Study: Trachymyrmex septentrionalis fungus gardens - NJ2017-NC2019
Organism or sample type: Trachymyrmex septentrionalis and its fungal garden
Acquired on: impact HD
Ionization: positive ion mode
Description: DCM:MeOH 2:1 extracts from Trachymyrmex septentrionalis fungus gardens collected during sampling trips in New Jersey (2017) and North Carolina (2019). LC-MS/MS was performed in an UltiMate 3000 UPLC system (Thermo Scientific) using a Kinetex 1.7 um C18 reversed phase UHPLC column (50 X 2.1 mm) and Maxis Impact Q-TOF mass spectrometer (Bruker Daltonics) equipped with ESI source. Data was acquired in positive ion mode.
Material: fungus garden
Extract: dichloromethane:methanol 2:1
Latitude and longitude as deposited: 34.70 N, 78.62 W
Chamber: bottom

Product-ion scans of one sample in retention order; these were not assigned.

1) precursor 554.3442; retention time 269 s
m/z	RelativeIntensity
554.3407	58
520.3392	56
499.2379	23
425.2068	76
424.2041	239
312.1080	32
185.0555	72
184.0541	1000
105.0828	23
104.0791	196

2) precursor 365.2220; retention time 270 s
m/z	RelativeIntensity
365.2213	1000
363.2070	117
207.0830	205
185.1136	67
147.0544	58
145.0825	50
135.0907	47
107.0593	50
105.0411	56
81.0391	64

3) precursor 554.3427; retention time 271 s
m/z	RelativeIntensity
554.3448	59
552.3214	56
552.2851	51
551.2960	47
425.2066	53
424.2067	133
312.1107	48
185.0560	41
184.0538	1000
104.0779	181

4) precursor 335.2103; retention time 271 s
m/z	RelativeIntensity
335.2107	1000
333.1946	248
317.1970	88
241.1827	116
173.1119	77
159.0602	73
149.0716	80
137.0328	91
123.0933	85
121.0752	86

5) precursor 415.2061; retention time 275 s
m/z	RelativeIntensity
159.0956	21
144.1134	21
135.0555	147
133.0422	32
120.0630	142
119.0594	1000
109.0742	21
107.0585	129
95.0562	22
91.0250	50

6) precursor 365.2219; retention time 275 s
m/z	RelativeIntensity
365.2228	1000
363.2048	182
239.1082	56
209.1134	58
195.0973	56
151.0904	65
145.0787	54
137.0714	97
111.0532	69
95.0566	81

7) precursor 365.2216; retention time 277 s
m/z	RelativeIntensity
365.2217	1000
363.2043	192
237.0967	152
194.1058	35
177.0696	57
165.0760	33
163.0921	32
157.0795	40
151.0889	47
145.0789	32

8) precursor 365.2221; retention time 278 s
m/z	RelativeIntensity
365.2207	1000
363.2064	221
249.0931	31
238.0986	46
237.0929	301
177.0666	69
159.0952	39
145.0783	51
109.0752	36
105.0424	33

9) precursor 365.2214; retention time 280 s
m/z	RelativeIntensity
365.2211	1000
363.2064	299
238.0957	34
237.0940	399
193.0995	31
177.0695	97
133.0781	68
131.0571	41
109.0716	58
81.0384	38

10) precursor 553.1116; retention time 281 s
m/z	RelativeIntensity
553.1112	1000
538.0870	23
521.0839	13
404.1147	14
403.1115	61
299.0427	21
284.0549	30
271.0446	13
184.0538	17
152.9939	16

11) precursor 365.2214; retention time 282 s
m/z	RelativeIntensity
365.2223	1000
363.2077	176
183.0099	28
137.0356	24
135.0960	22
125.0703	21
121.0739	39
109.0754	33
95.0564	25

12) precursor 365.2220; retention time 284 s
m/z	RelativeIntensity
365.2224	1000
363.2051	205
237.0906	23
201.1439	26
147.0559	31
119.0587	33
109.0735	33
95.0573	24
93.0389	31
81.0368	27

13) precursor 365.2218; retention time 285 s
m/z	RelativeIntensity
365.2218	1000
363.2054	198
265.0987	23
145.0779	22
121.0715	23
113.0687	26
81.0390	25

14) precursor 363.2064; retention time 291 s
m/z	RelativeIntensity
363.2036	1000
361.1930	193
347.2156	77
291.1442	220
277.1241	98
251.1102	274
235.1136	121
221.0990	918
205.1006	76
95.0564	85

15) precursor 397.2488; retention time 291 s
m/z	RelativeIntensity
397.2492	118
395.2332	154
363.2021	55
349.2259	288
310.1604	130
309.1576	1000
277.1277	56
265.1234	69
223.1136	257
209.0953	116

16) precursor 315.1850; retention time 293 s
m/z	RelativeIntensity
315.1844	120
227.1265	76
213.1099	151
199.0936	143
188.0959	123
187.0926	1000
171.0590	135
157.0428	67
147.0572	74
145.0410	70

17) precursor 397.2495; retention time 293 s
m/z	RelativeIntensity
397.2465	71
395.2317	81
365.2258	70
350.2304	62
349.2273	310
337.1636	65
310.1593	187
309.1565	1000
223.1143	372
209.0972	123

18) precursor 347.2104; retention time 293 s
m/z	RelativeIntensity
347.2106	1000
345.1859	54
250.1725	54
161.1107	66
135.0932	59
110.0768	53

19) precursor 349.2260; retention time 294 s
m/z	RelativeIntensity
349.2258	1000
347.2118	395
249.1711	21
221.0975	32
155.0613	17
151.0937	34
149.0730	18
147.0553	19
105.0421	19
95.0547	40

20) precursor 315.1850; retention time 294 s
m/z	RelativeIntensity
315.1843	135
227.1268	79
213.1103	164
199.0932	180
188.0961	135
187.0927	1000
171.0602	137
157.0427	68
147.0564	84
145.0415	83

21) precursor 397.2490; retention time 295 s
m/z	RelativeIntensity
397.2444	104
395.2315	328
379.2386	104
349.2276	234
310.1590	134
309.1563	1000
223.1128	590
209.0968	104
107.0578	109
95.0567	105

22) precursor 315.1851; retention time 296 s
m/z	RelativeIntensity
315.1847	95
227.1266	101
213.1117	119
199.0945	146
188.0953	110
187.0921	1000
171.0593	113
147.0574	113
145.0423	89
131.0604	94

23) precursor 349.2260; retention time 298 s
m/z	RelativeIntensity
349.2266	1000
347.2108	224
293.1288	17
237.0626	17
235.1135	14
221.1001	41
157.0761	18
145.0799	33
107.0641	17
105.0406	20

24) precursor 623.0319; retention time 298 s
m/z	RelativeIntensity
623.0319	1000
558.0152	266
541.0065	94
540.0038	820
477.9858	319
475.9903	163
455.9822	163
415.9676	104
413.9706	105
393.9638	189

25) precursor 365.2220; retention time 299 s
m/z	RelativeIntensity
365.2209	152
363.2051	117
363.1733	69
289.1260	73
279.1420	72
236.1215	115
235.1162	72
222.1025	135
221.0985	1000
195.0802	92

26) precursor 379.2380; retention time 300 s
m/z	RelativeIntensity
379.2377	1000
347.2062	28
279.1429	94
263.1156	27
235.1131	39
221.0982	269
209.0979	62
155.0829	29
133.0772	34
122.9797	55

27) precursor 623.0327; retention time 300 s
m/z	RelativeIntensity
623.0319	1000
558.0153	256
541.0064	97
540.0038	856
477.9860	313
475.9898	180
455.9825	155
415.9657	128
413.9723	107
393.9636	179

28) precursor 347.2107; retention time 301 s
m/z	RelativeIntensity
347.2095	972
236.1163	28
235.1140	235
222.1028	52
221.0979	1000
161.0754	29
133.0769	32
109.0746	28
91.0237	38
81.0389	33

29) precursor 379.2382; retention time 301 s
m/z	RelativeIntensity
379.2372	1000
279.1426	150
247.1153	38
235.1148	43
221.0989	335
211.0753	33
209.0975	131
155.0840	37
122.9794	73
109.0746	60

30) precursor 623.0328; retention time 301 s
m/z	RelativeIntensity
623.0312	1000
558.0146	301
540.0043	888
477.9849	339
475.9891	182
455.9829	137
415.9667	138
413.9722	113
393.9635	189
331.9443	94

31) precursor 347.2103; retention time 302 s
m/z	RelativeIntensity
347.2106	970
235.1138	213
222.1035	78
221.0983	1000
197.1117	33
149.1118	29
135.0551	24
133.0804	26
124.0941	28
105.0426	43

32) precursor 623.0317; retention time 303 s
m/z	RelativeIntensity
623.0323	1000
558.0144	288
541.0072	106
540.0043	893
477.9849	329
475.9895	167
455.9821	144
415.9673	111
413.9704	123
393.9642	168

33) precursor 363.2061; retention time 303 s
m/z	RelativeIntensity
363.2015	156
289.1294	309
277.1282	203
276.1179	144
275.1126	1000
261.0930	143
247.1151	81
234.1053	56
221.0976	329
119.0579	67

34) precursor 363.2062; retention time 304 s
m/z	RelativeIntensity
363.2060	175
277.1273	381
276.1148	188
275.1135	1000
261.0965	171
234.1074	95
221.0978	584
191.0841	59
189.0682	71
135.0552	60

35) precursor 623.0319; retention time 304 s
m/z	RelativeIntensity
623.0314	1000
558.0158	289
540.0038	931
477.9857	339
475.9897	182
455.9816	160
415.9654	107
413.9714	133
393.9647	160
331.9446	110

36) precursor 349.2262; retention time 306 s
m/z	RelativeIntensity
349.2256	1000
347.2130	137
239.1082	125
221.0972	55
147.0934	18
121.0724	21
107.0548	17
95.0547	23
91.0250	28
79.0229	18

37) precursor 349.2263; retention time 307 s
m/z	RelativeIntensity
349.2257	1000
347.2079	94
320.1740	19
311.3000	19
239.1090	133
237.1305	39
223.1112	20
221.0970	70
109.0744	18
81.0377	17

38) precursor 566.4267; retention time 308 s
m/z	RelativeIntensity
453.3380	102
425.3414	71
341.2536	105
340.2502	504
295.2264	118
267.2295	90
228.1621	148
227.1595	1000
199.1622	472
86.0657	158

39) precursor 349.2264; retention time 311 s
m/z	RelativeIntensity
349.2254	1000
347.2404	37
347.2027	37
235.1147	43
234.0966	50
209.0975	68
135.0951	38
119.0608	61
107.0578	68
79.0227	38

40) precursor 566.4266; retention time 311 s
m/z	RelativeIntensity
564.3630	103
563.3536	136
453.3454	108
341.2528	85
340.2493	337
295.2283	91
228.1645	95
227.1596	1000
199.1618	439
86.0664	164

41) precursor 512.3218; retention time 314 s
m/z	RelativeIntensity
512.3218	1000
509.8141	8
509.3148	14
188.0827	8
184.0541	19
177.0918	21
166.0689	12
144.0535	14
133.0605	35
89.0294	25

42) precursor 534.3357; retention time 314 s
m/z	RelativeIntensity
534.3351	1000
532.3357	9
531.3327	14
363.1530	13
188.0847	9
177.0922	21
166.0691	11
144.0534	13
133.0612	31
89.0296	19

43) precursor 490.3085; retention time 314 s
m/z	RelativeIntensity
490.3075	1000
488.3047	8
487.7998	11
487.3018	15
319.1260	12
177.0920	19
166.0686	9
144.0533	12
133.0613	32
89.0297	24

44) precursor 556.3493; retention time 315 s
m/z	RelativeIntensity
556.3494	1000
553.8427	8
553.3393	9
210.1003	7
188.0835	9
177.0924	23
166.0687	11
144.0532	18
133.0611	42
89.0295	24

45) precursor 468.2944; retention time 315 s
m/z	RelativeIntensity
468.2935	1000
466.2872	8
465.7874	12
465.2867	21
221.1214	8
177.0925	25
144.0525	16
133.0619	38
102.0386	9
89.0295	25

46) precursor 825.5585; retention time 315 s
m/z	RelativeIntensity
825.5582	1000
497.2811	7
133.0615	5

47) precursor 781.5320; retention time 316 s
m/z	RelativeIntensity
781.5315	1000

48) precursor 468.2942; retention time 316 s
m/z	RelativeIntensity
468.2939	1000
465.7861	14
465.2863	24
381.1892	9
221.1216	9
177.0921	26
166.0688	12
144.0532	13
133.0610	44
89.0294	28

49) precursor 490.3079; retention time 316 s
m/z	RelativeIntensity
490.3079	1000
487.8003	10
487.3037	17
319.1277	10
177.0923	15
166.0692	8
144.0538	10
133.0615	31
124.0550	6
89.0296	27

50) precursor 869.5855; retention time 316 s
m/z	RelativeIntensity
869.5851	1000
866.6392	5
184.0526	6
133.0606	9
89.0295	5

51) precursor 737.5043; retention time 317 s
m/z	RelativeIntensity
737.5048	1000

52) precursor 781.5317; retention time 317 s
m/z	RelativeIntensity
781.5315	1000

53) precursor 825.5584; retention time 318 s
m/z	RelativeIntensity
825.5582	1000
133.0613	7

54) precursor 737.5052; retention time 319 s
m/z	RelativeIntensity
737.5048	1000

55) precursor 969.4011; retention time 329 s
m/z	RelativeIntensity
969.4000	1000
967.5182	52
966.6302	53
965.6330	39
625.2497	58
497.2903	65
453.1683	66
425.3427	40
347.2112	56
184.0524	55

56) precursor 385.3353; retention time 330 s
m/z	RelativeIntensity
385.3331	203
311.2990	178
310.2982	393
292.2881	275
269.2907	246
268.2864	1000
109.0739	145
97.0353	132
95.0554	99
85.0076	108

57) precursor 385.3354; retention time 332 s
m/z	RelativeIntensity
385.3335	193
311.2992	275
310.2977	705
292.2884	342
269.2901	204
268.2861	1000
149.1095	163
97.0366	161
95.0557	109
83.0562	125

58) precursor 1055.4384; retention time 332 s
m/z	RelativeIntensity
1055.4371	1000
969.3918	13
883.3666	11
797.3248	17
711.2848	22
625.2466	24
539.2077	31
453.1690	19
367.1276	26
155.0478	12

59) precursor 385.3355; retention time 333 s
m/z	RelativeIntensity
383.2715	125
324.3178	199
311.2939	133
310.2992	281
292.2880	356
269.2901	143
268.2873	1000
97.0350	204
95.0559	121
81.0388	139

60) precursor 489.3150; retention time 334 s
m/z	RelativeIntensity
489.3161	1000
487.3503	309
487.3013	135
486.3138	101
471.3010	242
451.3123	132
447.2819	126
151.0511	96
135.0933	160
81.0378	80

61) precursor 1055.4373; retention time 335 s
m/z	RelativeIntensity
1055.4362	1000
969.3997	19
883.3666	14
797.3206	23
712.2880	12
711.2851	33
625.2462	36
539.2072	34
453.1689	42
367.1316	22

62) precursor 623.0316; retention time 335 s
m/z	RelativeIntensity
623.0324	1000
558.0136	277
541.0066	95
540.0041	856
477.9849	314
475.9892	192
455.9830	184
415.9659	110
413.9709	118
393.9636	166

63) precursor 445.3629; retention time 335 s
m/z	RelativeIntensity
445.3630	1000
443.3370	388
427.3524	379
287.1891	307
175.0912	390
147.0932	337
135.0919	382
133.0749	262
121.0758	265
109.0744	266

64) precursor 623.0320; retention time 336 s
m/z	RelativeIntensity
623.0311	1000
558.0142	336
540.0040	991
477.9852	346
475.9908	225
455.9822	212
415.9671	132
413.9704	171
393.9639	223
331.9441	137

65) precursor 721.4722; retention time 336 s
m/z	RelativeIntensity
721.4703	1000
719.4697	68
718.4620	34
575.3541	16
555.3922	14
554.4055	16
351.2383	16
335.2101	22
295.1413	15
184.0532	68

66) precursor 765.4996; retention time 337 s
m/z	RelativeIntensity
765.4976	1000
763.5300	66
763.4805	78
762.4872	70
566.4822	38
467.3670	64
313.2633	42
185.0598	36
184.0550	113
173.1109	37

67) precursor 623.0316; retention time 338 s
m/z	RelativeIntensity
623.0314	1000
558.0154	250
540.0042	882
477.9854	338
475.9890	216
455.9820	142
415.9671	125
413.9706	138
393.9641	203
331.9445	117

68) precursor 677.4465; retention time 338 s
m/z	RelativeIntensity
677.4451	1000
675.4433	55
674.4073	33
349.2588	25
349.2206	17
305.1993	18
209.0988	21
195.0813	25
184.0529	110
163.0902	20

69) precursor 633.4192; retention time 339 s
m/z	RelativeIntensity
633.4188	1000
631.4289	37
630.4374	19
349.2605	11
333.2268	24
321.2319	10
255.1976	15
253.1786	12
184.0532	52
173.1134	22

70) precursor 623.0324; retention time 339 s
m/z	RelativeIntensity
623.0309	994
558.0152	323
540.0037	1000
477.9854	389
475.9890	250
455.9820	186
415.9675	144
413.9701	144
393.9643	260
331.9433	121

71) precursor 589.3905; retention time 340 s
m/z	RelativeIntensity
589.3922	1000
587.4252	30
587.3619	21
558.0120	17
409.3383	19
331.2154	10
229.1397	12
215.1098	10
133.0772	10
95.0569	13

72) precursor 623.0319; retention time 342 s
m/z	RelativeIntensity
623.0317	1000
620.4426	109
558.0148	297
541.0069	109
540.0035	917
477.9861	328
475.9904	191
455.9835	167
413.9711	125
393.9648	186

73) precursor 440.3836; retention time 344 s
m/z	RelativeIntensity
440.3831	1000
173.1126	24
173.0746	24
149.0743	24
135.0930	27
133.0759	33
121.0756	32
109.0731	30
107.0574	22
95.0564	34

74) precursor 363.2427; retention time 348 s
m/z	RelativeIntensity
363.2420	1000
333.2475	60
251.0336	184
209.0959	124
191.0536	65
145.0759	55

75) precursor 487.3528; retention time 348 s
m/z	RelativeIntensity
487.3568	1000
485.3269	37
485.1093	41
471.3368	27
470.3325	93
469.3286	338
425.3340	27
424.3237	61
423.3206	82
121.0384	27

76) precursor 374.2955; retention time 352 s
m/z	RelativeIntensity
374.2958	263
253.1824	81
252.1702	191
197.1139	99
159.0956	579
157.0790	1000
155.0625	83
149.1105	196
142.0549	154
135.0924	102

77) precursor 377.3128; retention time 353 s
m/z	RelativeIntensity
377.3112	530
252.1702	183
251.1641	103
183.0967	110
171.0951	105
159.0950	423
158.0825	138
157.0788	1000
149.1084	98
142.0533	149

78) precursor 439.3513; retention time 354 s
m/z	RelativeIntensity
205.1765	232
203.1611	1000
191.1607	549
189.1455	399
163.1271	172
149.1104	166
147.0937	175
135.0924	193
133.0772	186
107.0575	163

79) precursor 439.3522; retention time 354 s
m/z	RelativeIntensity
205.1770	312
203.1620	1000
191.1605	625
189.1454	456
163.1263	237
147.0934	227
135.0930	292
133.0770	245
121.0754	264
119.0595	228

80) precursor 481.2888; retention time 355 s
m/z	RelativeIntensity
481.2891	1000
479.3420	47
383.3222	5
373.2258	18
357.2242	9
356.2195	106
355.2162	485
329.1984	8
109.0750	6

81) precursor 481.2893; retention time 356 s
m/z	RelativeIntensity
481.2883	1000
479.3436	32
479.3115	15
383.3185	7
373.2246	23
357.2227	12
356.2195	129
355.2157	457
168.0443	8
95.0572	8

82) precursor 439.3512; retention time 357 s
m/z	RelativeIntensity
205.1768	218
204.1645	208
203.1615	1000
191.1605	572
189.1456	423
149.1092	216
147.0936	235
135.0931	198
121.0751	240
109.0742	187

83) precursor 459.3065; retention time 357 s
m/z	RelativeIntensity
411.3570	549
315.2216	868
191.0865	363
163.1271	555
150.1135	322
149.1100	1000
135.0926	316
121.0754	372
107.0577	386
95.0562	319

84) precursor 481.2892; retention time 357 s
m/z	RelativeIntensity
481.2888	1000
479.3423	40
373.2271	26
357.2247	19
356.2196	134
355.2160	521
168.0474	6
121.0767	6
109.0737	8
95.0558	9

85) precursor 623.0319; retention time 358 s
m/z	RelativeIntensity
623.0317	1000
558.0150	302
541.0069	112
540.0033	929
477.9844	347
475.9901	171
455.9836	161
415.9673	142
413.9712	126
393.9644	188

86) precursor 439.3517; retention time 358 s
m/z	RelativeIntensity
205.1783	232
204.1648	211
203.1617	1000
191.1604	686
189.1441	433
147.0935	224
135.0926	291
133.0768	251
121.0751	400
109.0735	225

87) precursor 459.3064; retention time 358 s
m/z	RelativeIntensity
457.3459	1000
315.2214	678
219.1940	240
191.0879	245
163.1265	287
149.1094	810
147.0933	167
135.0932	193
121.0754	209
107.0577	200

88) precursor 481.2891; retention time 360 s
m/z	RelativeIntensity
481.2891	1000
479.3421	38
479.3137	40
479.2748	35
373.2273	24
356.2180	159
355.2159	426
168.0455	53
153.0688	34
140.0485	30

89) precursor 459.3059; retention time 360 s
m/z	RelativeIntensity
457.3461	1000
456.3492	68
421.3404	65
315.2214	93
245.1396	62
219.1919	66
191.0865	69
149.1104	179
135.0928	81
119.0604	64

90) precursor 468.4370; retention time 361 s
m/z	RelativeIntensity
468.4367	502
466.3289	43
465.3245	48
370.3507	55
369.3472	329
368.3448	1000
328.3108	119
312.2903	158
311.2842	672
102.0623	87

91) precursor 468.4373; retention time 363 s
m/z	RelativeIntensity
468.4370	420
465.3284	49
453.3311	79
370.3499	51
369.3470	236
368.3449	1000
328.3105	111
312.2878	156
311.2828	587
102.0630	116

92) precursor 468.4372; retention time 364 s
m/z	RelativeIntensity
468.4365	563
465.3270	48
453.3232	77
369.3468	268
368.3454	1000
329.3161	43
328.3103	139
312.2839	146
311.2846	612
102.0625	141

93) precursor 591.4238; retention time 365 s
m/z	RelativeIntensity
591.4301	79
589.3791	176
428.3313	69
413.3625	67
412.3620	304
411.3569	1000
393.3477	62
281.1216	103
184.0547	160
95.0559	69

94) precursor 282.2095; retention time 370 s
m/z	RelativeIntensity
282.2091	1000
224.1275	18
212.1199	12
211.1177	163
210.1104	86
201.0605	11
170.0756	29
135.0751	71
134.0721	780
106.0367	8

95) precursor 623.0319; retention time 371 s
m/z	RelativeIntensity
623.0320	1000
558.0159	307
540.0042	961
477.9853	388
475.9904	169
455.9826	164
415.9672	125
413.9710	119
393.9632	197
331.9431	107

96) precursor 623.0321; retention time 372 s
m/z	RelativeIntensity
623.0320	1000
558.0146	299
541.0075	111
540.0043	896
477.9852	365
475.9902	214
455.9825	179
415.9668	128
413.9715	136
393.9636	209

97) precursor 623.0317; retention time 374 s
m/z	RelativeIntensity
623.0312	1000
558.0162	319
541.0073	111
540.0041	955
477.9863	334
475.9898	195
455.9831	180
413.9704	153
393.9641	226
331.9427	119

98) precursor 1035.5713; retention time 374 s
m/z	RelativeIntensity
1035.5698	1000
1003.5726	441
1002.5739	842
970.5764	352
969.5750	406
694.3702	162
561.2643	235
489.2021	164
260.1587	204
259.1554	387

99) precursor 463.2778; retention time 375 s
m/z	RelativeIntensity
463.2769	1000
461.3143	16
373.2268	17
357.2240	23
356.2187	107
355.2160	353
161.0738	11
145.0768	13
133.0769	10
131.0224	19

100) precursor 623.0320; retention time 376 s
m/z	RelativeIntensity
623.0305	1000
558.0151	263
540.0036	877
477.9848	320
475.9889	189
455.9833	183
415.9663	118
413.9696	119
393.9634	183
331.9433	117

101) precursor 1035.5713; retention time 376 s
m/z	RelativeIntensity
1035.5686	1000
1033.6903	209
1003.5743	307
1002.5759	424
970.5671	275
969.5745	400
936.5712	184
593.2795	192
489.2123	225
259.1543	324

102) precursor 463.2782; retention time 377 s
m/z	RelativeIntensity
463.2772	1000
373.2208	20
357.2215	18
356.2189	84
355.2158	390
161.1116	16
145.0772	18
135.0918	15
133.0759	18
131.0223	19

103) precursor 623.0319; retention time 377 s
m/z	RelativeIntensity
623.0317	1000
558.0145	321
541.0054	107
540.0046	842
477.9852	310
475.9896	170
455.9817	179
415.9666	115
413.9706	112
393.9635	175

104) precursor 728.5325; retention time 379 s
m/z	RelativeIntensity
549.4711	277
548.4661	675
530.4550	329
294.2325	370
276.2198	1000
272.2461	253
261.2093	231
260.2245	567
184.0536	656
167.1212	289

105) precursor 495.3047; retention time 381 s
m/z	RelativeIntensity
495.3058	1000
493.3838	38
493.3378	47
493.2197	19
492.3674	27
452.3163	20
451.3112	51
373.2296	17
356.2205	72
355.2171	241

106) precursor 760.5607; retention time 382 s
m/z	RelativeIntensity
757.4902	604
429.3680	334
308.2466	336
290.2338	556
275.2239	336
272.2445	1000
257.2125	345
184.0534	956
138.0677	614
126.0670	380

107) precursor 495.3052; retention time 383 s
m/z	RelativeIntensity
495.3051	1000
493.3806	97
452.3149	26
451.3114	28
356.2183	74
355.2160	325
251.1087	29
194.0981	21
125.0337	21
95.0552	41

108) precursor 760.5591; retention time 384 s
m/z	RelativeIntensity
758.4958	281
757.4905	291
429.3669	297
411.3566	344
292.2518	217
290.2354	258
275.2241	220
272.2446	382
184.0542	1000
138.0682	359

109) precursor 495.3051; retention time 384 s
m/z	RelativeIntensity
495.3047	1000
493.3758	33
493.3351	59
451.3087	33
373.2248	35
356.2183	56
355.2159	390
309.1961	23
107.0591	28
95.0570	29

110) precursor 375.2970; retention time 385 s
m/z	RelativeIntensity
375.2966	1000
251.1633	500
250.1557	655
249.1495	729
235.1329	607
234.1250	167
223.1319	271
209.1138	345
195.0986	272
157.0795	433

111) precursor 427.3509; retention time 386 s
m/z	RelativeIntensity
245.2112	342
231.1936	619
161.1115	409
145.0778	365
137.1080	1000
135.0916	531
121.0752	644
109.0729	569
107.0578	398
95.0561	437

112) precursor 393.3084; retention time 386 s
m/z	RelativeIntensity
375.2974	856
251.1641	649
250.1564	752
249.1491	1000
235.1316	631
223.1328	369
221.1175	283
209.1154	416
195.0983	323
157.0793	682

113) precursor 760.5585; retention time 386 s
m/z	RelativeIntensity
758.5109	251
757.4918	347
547.4903	237
546.4832	426
528.4777	547
275.2238	497
274.2410	702
272.2450	509
257.2150	275
184.0535	1000

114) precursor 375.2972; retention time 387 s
m/z	RelativeIntensity
375.2979	826
251.1637	351
250.1574	1000
249.1481	1000
235.1341	526
234.1241	317
223.1320	344
209.1140	453
195.0987	404
157.0794	475

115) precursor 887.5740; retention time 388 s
m/z	RelativeIntensity
887.5739	741
885.5599	634
884.5706	84
870.5596	85
869.5621	94
576.2665	365
575.2636	1000
516.2457	79
515.2416	210
259.1539	121

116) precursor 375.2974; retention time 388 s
m/z	RelativeIntensity
375.2949	1000
251.1632	513
250.1566	940
249.1497	660
235.1318	669
223.1313	264
209.1148	342
208.1089	224
195.0974	254
157.0788	411

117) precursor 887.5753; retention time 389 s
m/z	RelativeIntensity
887.5754	684
885.5613	596
884.6017	100
869.5567	85
576.2672	459
575.2626	1000
516.2474	79
515.2438	312
259.1560	123
184.0545	88

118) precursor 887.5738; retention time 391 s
m/z	RelativeIntensity
887.5740	795
885.5604	647
884.6413	69
884.5740	91
869.5656	85
576.2673	442
575.2644	1000
547.2734	107
516.2458	118
515.2419	385
